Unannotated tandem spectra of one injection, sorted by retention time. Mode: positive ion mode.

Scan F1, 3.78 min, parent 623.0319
289.9302 (7), 331.9428 (9), 351.9503 (8), 393.9631 (20), 413.9706 (13), 415.9660 (11), 455.9819 (16), 457.9790 (6), 475.9888 (19), 477.9854 (33), 540.0043 (87), 541.0065 (9), 558.0155 (29), 623.0318 (100)

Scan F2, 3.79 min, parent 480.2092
271.1313 (9), 273.1109 (21), 289.1407 (12), 299.1275 (100), 300.1305 (14), 319.1578 (16), 392.1863 (38), 393.1953 (10), 403.1802 (9), 452.2118 (74), 453.2161 (32), 462.1984 (66), 463.2029 (25), 480.2060 (69)

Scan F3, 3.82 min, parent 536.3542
117.0430 (4), 143.0609 (5), 144.0740 (6), 157.0753 (6), 171.0943 (4), 173.0716 (4), 181.0763 (5), 236.1321 (75), 237.1349 (12), 265.1793 (5), 290.1486 (5), 500.3349 (15), 518.3438 (100), 519.3483 (35)

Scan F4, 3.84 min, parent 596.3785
104.0753 (45), 105.0791 (4), 132.0758 (12), 277.2036 (2), 302.8761 (3), 413.2301 (2), 441.0402 (2), 540.0017 (3), 587.1271 (3), 594.3559 (3), 596.3777 (100)

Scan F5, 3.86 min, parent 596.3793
86.0627 (2), 104.0763 (37), 132.0748 (25), 177.1304 (2), 212.0912 (2), 262.9066 (3), 462.8491 (2), 496.2911 (4), 497.2911 (2), 560.3652 (2), 578.3632 (2), 593.3522 (3), 594.3610 (2), 596.3779 (100)

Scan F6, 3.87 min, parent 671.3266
116.0428 (1), 134.0603 (1), 177.0893 (1), 199.0853 (2), 221.1206 (2), 279.0926 (1), 463.2487 (1), 509.2712 (14), 510.2692 (2), 550.2631 (1), 669.3241 (1), 671.3281 (100)

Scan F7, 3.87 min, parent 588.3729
104.0755 (19), 132.0756 (4), 178.0819 (7), 337.2150 (4), 421.2848 (8), 422.2882 (5), 438.1378 (4), 477.2918 (6), 538.3505 (5), 558.0162 (14), 559.0178 (7), 585.3741 (6), 586.0397 (9), 588.3744 (100)

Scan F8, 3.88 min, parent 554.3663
104.0746 (99), 132.0740 (30), 223.1149 (15), 229.0576 (23), 341.1994 (18), 372.8953 (17), 534.3531 (16), 536.3454 (37), 537.3593 (28), 551.2168 (15), 551.2834 (100), 552.2951 (36), 552.3558 (22), 554.3656 (71)

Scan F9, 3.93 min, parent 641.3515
104.0752 (10), 144.0384 (10), 158.9724 (6), 427.2133 (6), 515.1974 (7), 602.0206 (25), 622.0411 (12), 638.3648 (7), 639.3428 (5), 641.3520 (100)

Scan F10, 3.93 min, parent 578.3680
104.0760 (71), 105.0787 (4), 132.0748 (34), 145.0733 (2), 178.0839 (7), 234.1145 (2), 386.2038 (4), 508.2920 (2), 517.2708 (4), 560.3572 (41), 561.3594 (17), 562.3627 (3), 576.3672 (2), 578.3666 (100)

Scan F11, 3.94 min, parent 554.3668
86.0629 (3), 104.0761 (100), 105.0787 (6), 132.0747 (28), 133.0772 (3), 536.3562 (75), 537.3578 (27), 538.3632 (7), 551.2816 (5), 552.3507 (11), 554.3661 (90)

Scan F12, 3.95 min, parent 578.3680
104.0756 (73), 132.0748 (39), 133.0776 (5), 178.0867 (10), 232.9753 (4), 233.0604 (4), 336.8733 (5), 341.2008 (6), 455.2346 (8), 517.2719 (18), 560.3568 (46), 561.3633 (19), 576.3522 (5), 578.3682 (100)

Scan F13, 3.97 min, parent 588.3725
86.0620 (2), 104.0758 (47), 132.0752 (15), 133.0791 (1), 556.3439 (2), 558.0190 (1), 588.3736 (100)

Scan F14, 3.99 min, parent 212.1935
84.9270 (2), 95.0535 (2), 100.0799 (8), 128.0944 (2), 142.1204 (11), 156.1251 (2), 170.1442 (3), 182.1414 (2), 184.1630 (3), 191.1820 (3), 196.1608 (3), 198.1739 (3), 210.1778 (2), 212.1931 (100)

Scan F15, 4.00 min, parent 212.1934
83.0496 (2), 84.9247 (4), 100.0797 (13), 128.0892 (3), 142.1203 (12), 156.1260 (5), 170.1449 (4), 182.1425 (4), 184.1589 (5), 191.1811 (3), 196.1617 (2), 198.1770 (9), 210.1774 (6), 212.1934 (100)

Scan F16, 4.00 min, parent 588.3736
104.0756 (52), 132.0754 (21), 133.0765 (5), 171.1162 (9), 172.1177 (4), 305.1996 (3), 393.9658 (3), 421.2951 (3), 422.2861 (4), 558.0125 (10), 585.3180 (6), 586.0499 (4), 586.3140 (4), 588.3735 (100)

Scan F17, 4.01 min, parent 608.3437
104.0739 (32), 109.0698 (48), 121.0708 (24), 130.0211 (24), 132.0747 (33), 134.0533 (40), 144.0390 (81), 190.0498 (100), 203.0017 (30), 407.1844 (24), 468.1695 (43), 560.3759 (42), 605.0083 (25), 606.3694 (39)

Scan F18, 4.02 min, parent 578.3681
86.0629 (2), 104.0759 (81), 105.0792 (5), 132.0745 (29), 133.0773 (2), 386.2101 (4), 426.2434 (2), 560.3572 (48), 561.3606 (20), 562.3647 (4), 578.3674 (100)

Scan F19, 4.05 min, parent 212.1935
81.0357 (3), 83.0518 (4), 84.9266 (4), 100.0815 (13), 131.8999 (2), 142.1195 (12), 149.9145 (3), 154.0600 (5), 170.1414 (3), 182.1418 (5), 184.1583 (7), 198.1777 (3), 210.1748 (2), 212.1938 (100)

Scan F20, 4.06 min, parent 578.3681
79.0177 (3), 86.0623 (3), 104.0755 (60), 132.0753 (13), 346.1767 (2), 386.2083 (7), 426.2513 (3), 509.2850 (3), 519.2543 (3), 560.3588 (50), 561.3613 (14), 562.3662 (4), 576.3542 (5), 578.3667 (100)

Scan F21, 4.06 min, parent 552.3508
104.0759 (100), 107.0549 (5), 132.0737 (35), 133.0747 (6), 232.9160 (4), 285.1213 (7), 350.8098 (4), 391.2360 (20), 465.1512 (5), 536.3547 (39), 537.3600 (8), 549.3197 (4), 550.3464 (4), 552.3530 (57)

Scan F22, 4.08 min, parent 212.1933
83.0508 (12), 84.9257 (28), 90.8678 (6), 100.0808 (17), 142.1194 (20), 154.0599 (7), 170.1463 (7), 184.1522 (6), 198.1763 (10), 210.1759 (16), 212.1931 (100)

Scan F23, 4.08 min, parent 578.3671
104.0757 (51), 105.0808 (4), 132.0743 (18), 259.1861 (4), 304.8952 (3), 386.2062 (4), 387.2180 (2), 533.1550 (2), 560.3567 (40), 561.3564 (10), 562.3617 (2), 575.2775 (2), 576.3571 (4), 578.3657 (100)

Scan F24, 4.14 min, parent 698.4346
128.0429 (100), 129.0446 (12), 147.0506 (18), 173.0689 (22), 199.0885 (17), 201.0678 (8), 218.0952 (43), 373.1632 (8), 498.3464 (22), 538.3486 (51), 539.3487 (21), 609.3869 (34), 610.3902 (16), 698.4366 (42)

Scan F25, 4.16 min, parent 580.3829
104.0764 (80), 105.0797 (5), 119.0559 (4), 132.0750 (37), 140.0424 (3), 178.0847 (9), 387.1347 (3), 560.3587 (13), 561.3619 (7), 562.3736 (83), 563.3761 (40), 564.3812 (8), 578.3727 (15), 580.3830 (100)

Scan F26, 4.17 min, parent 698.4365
128.0427 (100), 199.0880 (21), 218.0971 (60), 279.0490 (17), 338.1197 (25), 345.1451 (58), 515.2648 (18), 535.2877 (38), 536.2917 (16), 538.3398 (36), 539.3522 (26), 609.3837 (19), 627.4009 (25), 698.4379 (35)

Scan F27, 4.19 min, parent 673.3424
264.1120 (1), 345.6512 (1), 347.0849 (1), 379.0024 (1), 423.0865 (1), 428.6924 (1), 509.2279 (1), 511.2849 (12), 512.2878 (5), 590.2526 (1), 602.0156 (1), 639.9794 (1), 671.2781 (2), 673.3428 (100)

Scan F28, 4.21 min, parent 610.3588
74.0240 (5), 116.0406 (16), 130.0222 (45), 134.0537 (47), 144.0396 (73), 145.0422 (5), 162.0519 (9), 172.0390 (5), 190.0498 (100), 191.0526 (7), 282.1038 (10), 592.3466 (40), 593.3500 (17), 594.3543 (6)

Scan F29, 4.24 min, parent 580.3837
86.0628 (4), 104.0759 (75), 105.0799 (3), 132.0744 (28), 133.0770 (3), 562.3722 (74), 563.3759 (23), 564.3763 (5), 578.3667 (8), 580.3834 (100)

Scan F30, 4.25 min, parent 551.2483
104.0748 (6), 148.9960 (3), 149.0710 (2), 212.9615 (5), 230.9720 (6), 248.9874 (9), 325.1542 (2), 325.2243 (100), 326.2275 (15), 327.2302 (4), 339.1848 (3), 341.0436 (5), 549.3495 (2), 551.2471 (13)

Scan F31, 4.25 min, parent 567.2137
182.9775 (9), 200.9812 (6), 246.9418 (14), 264.9536 (22), 267.1491 (6), 282.9669 (30), 285.1602 (7), 300.9779 (31), 303.1713 (20), 341.1929 (14), 359.1996 (7), 375.0193 (8), 555.1032 (6), 567.2123 (100)

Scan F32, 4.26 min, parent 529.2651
85.0682 (6), 95.0537 (8), 109.0694 (14), 139.0463 (6), 193.1770 (8), 211.1867 (39), 212.1879 (16), 229.1983 (10), 247.2082 (7), 285.2285 (100), 286.2347 (16), 303.2403 (8), 342.8893 (8), 351.2460 (6)

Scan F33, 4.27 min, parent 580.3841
86.0633 (4), 104.0759 (100), 105.0797 (8), 132.0753 (36), 159.0985 (2), 178.0855 (5), 262.2100 (2), 509.2699 (6), 510.2711 (5), 562.3713 (68), 563.3748 (29), 564.3779 (3), 578.3653 (29), 580.3825 (80)

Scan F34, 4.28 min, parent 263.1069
84.9258 (8), 93.0383 (18), 96.9964 (8), 121.0720 (9), 127.9951 (8), 130.9740 (100), 147.0041 (21), 148.9874 (51), 156.0118 (49), 166.9980 (21), 171.0942 (8), 191.0028 (17), 203.0038 (12), 217.0199 (10)

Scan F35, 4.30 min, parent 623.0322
289.9299 (6), 331.9432 (9), 351.9506 (5), 393.9631 (17), 413.9705 (11), 415.9665 (10), 455.9828 (15), 457.9795 (6), 475.9882 (17), 477.9854 (32), 540.0040 (82), 541.0063 (9), 558.0150 (25), 623.0314 (100)

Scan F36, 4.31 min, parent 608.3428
116.0387 (17), 130.0224 (27), 132.0737 (9), 134.0534 (34), 144.0398 (100), 147.0910 (8), 162.0542 (15), 171.0446 (7), 190.0502 (79), 285.2262 (10), 567.2150 (12), 592.3463 (32), 605.3436 (7), 608.3474 (42)

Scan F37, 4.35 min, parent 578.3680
86.0613 (2), 104.0759 (64), 105.0804 (5), 132.0751 (21), 135.0913 (2), 163.1246 (2), 243.1924 (2), 252.1334 (2), 261.2053 (6), 351.2440 (3), 353.2559 (3), 562.3723 (9), 563.3767 (2), 578.3680 (100)

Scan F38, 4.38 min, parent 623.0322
289.9301 (5), 331.9423 (8), 351.9495 (7), 393.9633 (18), 413.9696 (11), 415.9663 (10), 455.9826 (14), 457.9799 (5), 475.9892 (18), 477.9848 (28), 540.0038 (78), 541.0066 (8), 558.0145 (26), 623.0319 (100)

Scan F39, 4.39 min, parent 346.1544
130.9746 (44), 147.0048 (47), 148.9872 (21), 156.0121 (100), 158.9736 (25), 166.9974 (16), 176.9849 (24), 191.0017 (19), 228.0388 (46), 237.0452 (37), 265.1251 (38), 293.0442 (30), 311.0569 (25), 346.1526 (40)

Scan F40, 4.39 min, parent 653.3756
121.0727 (11), 135.0907 (13), 149.1067 (10), 219.1934 (53), 220.1962 (10), 237.2055 (98), 238.2069 (21), 255.2149 (10), 311.2460 (100), 312.2533 (24), 329.2570 (21), 346.1584 (12), 346.6526 (10), 622.0347 (10)

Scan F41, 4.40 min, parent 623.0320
289.9299 (6), 331.9432 (10), 351.9504 (7), 393.9626 (19), 413.9705 (11), 415.9657 (12), 455.9819 (17), 457.9797 (5), 475.9891 (20), 477.9844 (35), 540.0034 (89), 541.0073 (10), 558.0140 (27), 623.0316 (100)

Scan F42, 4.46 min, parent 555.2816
81.0347 (9), 109.0696 (9), 121.0727 (20), 123.0894 (15), 135.0891 (28), 149.1072 (16), 163.1228 (9), 219.1923 (63), 220.1946 (11), 237.2037 (100), 238.2087 (17), 255.2159 (9), 311.2464 (73), 312.2494 (10)

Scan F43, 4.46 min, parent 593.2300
182.9780 (5), 200.9870 (6), 246.9419 (6), 264.9543 (23), 264.9943 (15), 282.9663 (23), 293.1634 (7), 300.9765 (27), 311.1792 (18), 329.1893 (11), 367.2066 (13), 575.2196 (5), 591.3674 (5), 593.2314 (100)

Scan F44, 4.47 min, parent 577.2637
104.0755 (17), 132.0746 (7), 230.9749 (10), 243.1917 (4), 248.9843 (9), 261.2050 (9), 289.2110 (5), 341.0393 (6), 351.1989 (5), 351.2401 (100), 352.2451 (31), 479.2907 (7), 562.3727 (6), 577.2669 (9)

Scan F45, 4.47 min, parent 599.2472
104.0756 (9), 176.9872 (3), 237.2023 (2), 268.9476 (3), 270.9616 (3), 311.2411 (4), 392.8604 (3), 421.2897 (5), 456.8347 (2), 514.3398 (3), 566.3138 (2), 582.3939 (8), 597.2270 (3), 599.2476 (100)

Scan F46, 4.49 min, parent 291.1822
79.0187 (5), 81.0354 (5), 91.0205 (7), 93.0364 (7), 105.0391 (9), 119.0565 (8), 131.0586 (8), 133.0385 (10), 145.0753 (8), 147.0551 (12), 161.0746 (5), 162.0802 (6), 223.1112 (7), 291.1826 (100)

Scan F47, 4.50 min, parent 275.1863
79.0188 (20), 81.0352 (18), 91.0210 (63), 95.0523 (19), 105.0387 (100), 117.0404 (18), 119.0567 (88), 121.0707 (26), 129.0439 (18), 131.0590 (32), 133.0739 (31), 145.0753 (26), 147.0903 (19), 158.9027 (20)

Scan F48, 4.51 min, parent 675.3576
265.1229 (2), 346.1545 (8), 346.6570 (3), 347.0870 (1), 510.2955 (1), 513.3011 (10), 514.3034 (3), 515.3053 (1), 591.3226 (1), 672.3514 (1), 672.8539 (1), 675.3578 (100)

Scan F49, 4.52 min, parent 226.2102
100.0804 (8), 140.0924 (1), 142.1070 (1), 156.1384 (9), 170.1416 (2), 182.1446 (1), 184.1591 (1), 196.1629 (1), 198.1782 (2), 205.1963 (1), 210.1800 (2), 212.1950 (3), 224.1934 (3), 226.2102 (100)

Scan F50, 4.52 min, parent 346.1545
130.9742 (49), 147.0053 (21), 148.9868 (31), 156.0112 (98), 158.9741 (25), 191.0031 (32), 203.0046 (24), 217.0214 (25), 228.0403 (21), 265.1235 (54), 293.0410 (100), 311.0545 (70), 311.1785 (24), 346.1530 (64)

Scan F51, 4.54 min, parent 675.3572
346.1541 (3), 346.6543 (1), 347.1602 (1), 428.1884 (1), 462.3034 (1), 513.2999 (11), 514.3066 (3), 515.3034 (1), 673.4139 (1), 675.3573 (100)

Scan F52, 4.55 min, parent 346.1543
130.9736 (49), 147.0058 (33), 148.9859 (37), 156.0119 (100), 158.9696 (21), 191.0040 (37), 202.9987 (26), 217.0162 (23), 219.0341 (20), 228.0393 (29), 265.1230 (85), 293.0422 (86), 311.0526 (54), 346.1559 (43)

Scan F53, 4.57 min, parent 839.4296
413.5039 (2), 437.1938 (2), 447.1799 (2), 511.2921 (3), 527.2347 (3), 528.2302 (2), 535.2848 (5), 675.3712 (2), 837.4175 (2), 839.4281 (100)

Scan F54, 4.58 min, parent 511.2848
119.0558 (4), 121.0727 (4), 131.0563 (5), 133.0729 (5), 135.0910 (8), 145.0763 (4), 147.0890 (9), 157.0766 (4), 161.1077 (7), 173.1104 (5), 241.1776 (9), 259.1902 (15), 351.2475 (4), 511.2844 (100)

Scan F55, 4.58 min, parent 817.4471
84.9943 (7), 163.0386 (39), 239.2209 (25), 240.2190 (7), 257.2345 (9), 311.2456 (6), 313.2626 (100), 314.2692 (26), 331.2702 (38), 332.2771 (16), 337.0616 (6), 505.2493 (9), 511.2785 (15), 622.0213 (6)

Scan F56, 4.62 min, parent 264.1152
81.0348 (12), 95.0537 (8), 98.9435 (13), 112.9605 (9), 130.9735 (100), 148.9874 (56), 156.0118 (35), 158.9707 (12), 167.0017 (21), 176.9866 (8), 191.0020 (18), 203.0000 (7), 233.0159 (8), 264.1138 (9)

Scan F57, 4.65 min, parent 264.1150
98.9430 (14), 112.9615 (18), 118.9902 (11), 130.9740 (100), 147.0053 (14), 148.9862 (66), 156.0119 (50), 158.9720 (12), 166.9989 (37), 176.9841 (11), 191.0016 (18), 203.0020 (11), 217.0183 (12), 233.0151 (14)

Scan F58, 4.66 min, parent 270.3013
84.9249 (1), 85.0692 (1), 102.0965 (3), 130.9748 (2), 148.9872 (1), 164.9613 (1), 184.1842 (4), 186.2006 (35), 187.2039 (4), 226.2330 (1), 270.3006 (100)

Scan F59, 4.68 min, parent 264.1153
81.0351 (8), 91.0212 (12), 95.0530 (13), 98.9425 (13), 112.9621 (13), 127.0077 (8), 130.9742 (100), 147.0062 (10), 148.9869 (69), 156.0111 (34), 166.9999 (28), 172.9893 (7), 191.0022 (18), 217.0213 (12)

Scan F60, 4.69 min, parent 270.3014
98.9529 (1), 102.0952 (4), 130.9691 (1), 148.9866 (1), 164.9619 (1), 184.1839 (4), 186.2001 (29), 187.0783 (1), 206.9092 (1), 254.2331 (1), 270.3005 (100)

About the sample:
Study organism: Rivulariaceae
MS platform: maXis
Study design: Extracts and solid-phase extraction (SPE) fractions of cyanobacteria (Rivulariaceae) were analysed by LC-MS/MS for molecular networking. The runs include crude extracts, SPE fractions, methanol blanks and QC samples; no treatment comparison is designed.
Method: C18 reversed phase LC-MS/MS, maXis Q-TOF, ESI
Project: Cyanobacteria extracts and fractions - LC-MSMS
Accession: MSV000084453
